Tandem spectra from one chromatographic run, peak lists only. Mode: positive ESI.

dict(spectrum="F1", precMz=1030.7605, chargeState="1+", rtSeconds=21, moz=[90.977, 158.967, 216.920, 220.936, 226.948, 288.919, 350.893, 418.889, 424.889, 424.904], rel=[32, 29, 40, 9, 100, 34, 19, 7, 6, 8])

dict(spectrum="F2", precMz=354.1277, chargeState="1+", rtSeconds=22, moz=[62.979, 74.094, 74.103, 81.053, 82.943, 96.078, 97.077, 146.053, 163.009, 178.975], rel=[30, 52, 39, 89, 6, 100, 15, 13, 30, 15])

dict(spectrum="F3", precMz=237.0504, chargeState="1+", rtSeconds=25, moz=[60.986, 67.030, 91.058, 103.070], rel=[38, 100, 16, 5])

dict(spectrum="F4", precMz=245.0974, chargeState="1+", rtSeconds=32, moz=[55.052, 55.933, 56.941, 70.960, 71.926, 72.936, 78.031, 79.053, 82.980, 130.062], rel=[25, 28, 24, 14, 20, 100, 13, 16, 15, 30])

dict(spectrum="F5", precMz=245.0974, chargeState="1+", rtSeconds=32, moz=[54.940, 55.932, 56.940, 66.965, 70.942, 71.002, 72.936, 77.038, 130.062, 143.069], rel=[11, 18, 25, 9, 8, 14, 100, 14, 14, 11])

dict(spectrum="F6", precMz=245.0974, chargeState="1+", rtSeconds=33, moz=[51.941, 55.933, 56.048, 56.964, 68.943, 70.956, 72.936, 82.978, 114.941, 130.057], rel=[25, 100, 23, 26, 10, 28, 56, 10, 19, 20])

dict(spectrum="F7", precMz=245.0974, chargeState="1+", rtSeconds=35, moz=[53.941, 56.964, 66.999, 67.052, 70.062, 72.940, 104.057], rel=[43, 37, 11, 12, 71, 100, 43])

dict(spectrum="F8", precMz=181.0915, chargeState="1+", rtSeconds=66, moz=[50.010, 51.017, 52.024, 52.996, 53.034, 63.015, 65.033, 70.057, 77.029, 78.038], rel=[29, 100, 32, 26, 13, 33, 26, 18, 44, 10])

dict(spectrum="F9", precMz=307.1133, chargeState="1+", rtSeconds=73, moz=[55.926, 56.936, 62.983, 68.039, 83.941, 110.034, 111.971, 119.001, 125.979, 132.062], rel=[30, 100, 23, 39, 26, 23, 20, 36, 20, 26])

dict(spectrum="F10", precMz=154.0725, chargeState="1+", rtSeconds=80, moz=[51.026, 52.018, 60.975, 68.055, 70.067, 80.055, 89.050], rel=[100, 30, 17, 9, 83, 68, 13])

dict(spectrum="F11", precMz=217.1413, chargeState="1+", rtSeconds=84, moz=[55.051, 63.021, 77.036], rel=[100, 27, 37])

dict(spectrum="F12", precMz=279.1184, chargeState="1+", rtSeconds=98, moz=[66.987, 77.030, 97.994, 117.044, 181.062, 207.022], rel=[5, 48, 100, 50, 42, 32])

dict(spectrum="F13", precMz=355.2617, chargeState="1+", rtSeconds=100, moz=[55.048, 77.030, 79.046, 81.061, 91.045, 93.062, 105.058, 107.075, 129.056, 142.064], rel=[100, 57, 65, 48, 82, 39, 54, 53, 59, 39])

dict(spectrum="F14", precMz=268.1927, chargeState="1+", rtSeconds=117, moz=[77.031, 80.042, 91.045, 106.054, 117.044, 118.051, 128.044, 166.047, 167.055, 168.062], rel=[71, 32, 41, 24, 24, 70, 26, 33, 100, 77])

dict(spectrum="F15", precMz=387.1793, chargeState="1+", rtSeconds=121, moz=[65.031, 77.030, 79.045, 91.043, 103.041, 105.058], rel=[4, 55, 29, 8, 25, 100])

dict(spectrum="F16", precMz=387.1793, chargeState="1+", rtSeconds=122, moz=[51.018, 77.030, 78.032, 79.045, 80.049, 91.044, 93.058, 103.042, 105.058, 106.061], rel=[6, 42, 6, 50, 5, 5, 4, 19, 100, 4])

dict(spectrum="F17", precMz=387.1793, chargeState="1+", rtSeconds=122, moz=[51.018, 77.029, 79.045, 103.042, 105.058, 106.060], rel=[5, 42, 43, 14, 100, 6])

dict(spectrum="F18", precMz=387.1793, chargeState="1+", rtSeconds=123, moz=[77.030, 79.045, 88.013, 103.043, 105.059, 106.061], rel=[42, 55, 10, 23, 100, 9])

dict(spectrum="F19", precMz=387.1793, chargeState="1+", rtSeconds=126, moz=[77.053, 79.068, 103.072, 105.089, 106.092], rel=[36, 49, 17, 100, 8])

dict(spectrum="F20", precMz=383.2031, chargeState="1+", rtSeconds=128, moz=[69.023, 77.028, 79.049, 103.045, 105.061, 163.045, 180.068, 353.167], rel=[9, 70, 37, 30, 100, 8, 15, 17])

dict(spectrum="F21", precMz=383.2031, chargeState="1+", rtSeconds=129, moz=[55.013, 57.025, 77.030, 79.045, 95.038, 103.047, 105.058], rel=[25, 47, 80, 32, 25, 35, 100])

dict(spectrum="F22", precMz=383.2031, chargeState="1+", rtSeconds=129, moz=[54.978, 69.059, 77.029, 79.043, 82.024, 91.042, 91.054, 103.040, 105.056, 311.118], rel=[15, 21, 100, 22, 39, 7, 19, 14, 78, 6])

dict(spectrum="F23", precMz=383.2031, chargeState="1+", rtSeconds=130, moz=[55.051, 77.037, 79.055, 96.002, 103.054, 105.069, 106.073, 137.054, 195.096], rel=[9, 30, 54, 11, 19, 100, 12, 17, 25])

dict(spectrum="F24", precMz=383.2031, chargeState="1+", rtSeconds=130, moz=[55.053, 65.038, 77.037, 79.052, 91.065, 103.048, 105.068, 121.060, 323.143, 338.206], rel=[19, 11, 100, 74, 5, 78, 65, 14, 27, 27])

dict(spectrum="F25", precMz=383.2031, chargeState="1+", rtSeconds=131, moz=[59.987, 77.037, 79.053, 80.055, 88.019, 91.052, 105.065, 127.054, 155.085, 283.258], rel=[13, 48, 27, 17, 100, 28, 82, 19, 28, 34])

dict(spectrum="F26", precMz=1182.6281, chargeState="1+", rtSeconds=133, moz=[284.222, 589.352, 623.321, 917.526, 1005.541, 1006.531, 1118.626, 1119.629, 1120.623, 1121.616], rel=[5, 5, 6, 4, 23, 14, 100, 93, 20, 7])

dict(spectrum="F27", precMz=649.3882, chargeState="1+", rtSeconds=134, moz=[62.981, 104.991, 177.049, 178.049, 205.079], rel=[100, 15, 43, 5, 10])

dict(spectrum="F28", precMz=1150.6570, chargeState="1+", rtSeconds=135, moz=[435.254, 441.229, 524.259, 637.338, 1019.559, 1037.565, 1038.567, 1039.567, 1132.633, 1150.652], rel=[10, 9, 14, 14, 10, 45, 30, 26, 15, 100])

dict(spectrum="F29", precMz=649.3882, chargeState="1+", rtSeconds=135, moz=[62.981, 104.992, 177.047, 178.050, 179.052, 205.079, 214.087], rel=[100, 13, 47, 4, 6, 4, 4])

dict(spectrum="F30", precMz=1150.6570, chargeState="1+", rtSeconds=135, moz=[568.283, 591.336, 738.398, 1019.557, 1037.564, 1038.564, 1106.612, 1132.651, 1133.619, 1150.650], rel=[14, 11, 16, 12, 50, 42, 11, 12, 12, 100])

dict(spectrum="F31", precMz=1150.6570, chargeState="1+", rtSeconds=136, moz=[591.329, 681.336, 721.361, 738.416, 904.530, 1037.559, 1038.553, 1039.565, 1132.625, 1150.649], rel=[16, 15, 18, 12, 11, 54, 51, 13, 10, 100])

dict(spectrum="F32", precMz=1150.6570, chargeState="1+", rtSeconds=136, moz=[524.265, 591.324, 721.362, 721.385, 722.372, 738.380, 1020.550, 1037.561, 1038.568, 1150.646], rel=[12, 9, 11, 9, 10, 12, 9, 26, 32, 100])

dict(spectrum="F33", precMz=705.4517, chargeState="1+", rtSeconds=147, moz=[62.981, 104.991, 205.079, 206.084], rel=[94, 19, 100, 7])

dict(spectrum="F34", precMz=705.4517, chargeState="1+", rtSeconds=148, moz=[62.981, 104.990, 205.079, 206.086], rel=[100, 20, 83, 6])

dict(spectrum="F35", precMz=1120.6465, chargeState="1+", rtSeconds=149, moz=[86.097, 561.325, 566.301, 679.389, 989.542, 1007.561, 1008.566, 1020.555, 1102.628, 1120.645], rel=[7, 11, 9, 9, 11, 69, 50, 8, 10, 100])

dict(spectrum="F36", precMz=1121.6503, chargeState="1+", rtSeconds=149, moz=[86.096, 197.089, 213.157, 566.318, 680.385, 908.471, 990.539, 1008.564, 1009.557, 1121.646], rel=[14, 7, 7, 8, 11, 7, 7, 62, 17, 100])

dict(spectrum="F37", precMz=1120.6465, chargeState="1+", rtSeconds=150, moz=[561.322, 623.318, 679.385, 874.516, 989.539, 1007.560, 1008.559, 1009.565, 1102.628, 1120.638], rel=[10, 12, 6, 8, 7, 44, 30, 12, 6, 100])

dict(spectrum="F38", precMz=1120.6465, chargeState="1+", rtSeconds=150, moz=[72.077, 86.094, 173.126, 213.082, 256.235, 561.323, 566.301, 1007.560, 1008.552, 1120.639], rel=[18, 34, 18, 32, 19, 16, 28, 69, 54, 100])

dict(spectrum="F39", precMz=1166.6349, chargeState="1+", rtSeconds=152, moz=[497.183, 566.314, 607.303, 679.394, 1035.527, 1053.548, 1054.549, 1055.545, 1148.605, 1166.627], rel=[8, 7, 6, 9, 8, 39, 30, 10, 9, 100])

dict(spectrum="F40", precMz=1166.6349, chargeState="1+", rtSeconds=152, moz=[207.070, 589.350, 697.342, 920.494, 966.498, 1053.544, 1054.545, 1054.575, 1055.549, 1166.631], rel=[6, 6, 5, 6, 5, 43, 21, 18, 15, 100])

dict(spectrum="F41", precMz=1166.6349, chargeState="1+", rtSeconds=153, moz=[86.094, 572.290, 584.286, 966.502, 1053.541, 1054.551, 1055.543, 1148.607, 1149.625, 1166.623], rel=[10, 7, 7, 11, 53, 34, 20, 8, 7, 100])

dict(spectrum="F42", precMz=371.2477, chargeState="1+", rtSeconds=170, moz=[157.087, 158.098, 182.094, 184.109, 268.113, 324.152, 325.167, 326.165, 339.183, 340.185], rel=[12, 10, 15, 34, 5, 9, 13, 6, 100, 45])

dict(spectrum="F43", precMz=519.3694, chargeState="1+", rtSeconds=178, moz=[57.070, 77.038, 91.054, 147.118, 156.019, 174.031, 250.062, 251.063], rel=[100, 7, 9, 6, 26, 7, 58, 13])

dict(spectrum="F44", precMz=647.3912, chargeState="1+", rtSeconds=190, moz=[57.069, 77.036, 83.049, 91.054, 93.065, 95.044, 105.067, 121.062, 147.115, 235.047], rel=[100, 18, 19, 20, 24, 23, 23, 26, 16, 17])

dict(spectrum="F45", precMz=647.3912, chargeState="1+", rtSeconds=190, moz=[57.070, 83.050, 85.024, 91.050, 95.045, 105.065, 132.094, 147.118, 148.120, 384.156], rel=[100, 9, 10, 21, 12, 13, 25, 14, 36, 11])

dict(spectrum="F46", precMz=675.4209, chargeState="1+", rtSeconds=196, moz=[59.049, 83.048, 105.071, 133.100, 158.088, 174.121, 236.129, 341.202, 367.227, 461.259], rel=[66, 42, 100, 37, 34, 35, 38, 63, 25, 33])

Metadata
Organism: Antarctic bacteria
Acquired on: Agilent QTOF
Sample: medium: CGA; treatment: lipopolysaccharide (LPS)
Project: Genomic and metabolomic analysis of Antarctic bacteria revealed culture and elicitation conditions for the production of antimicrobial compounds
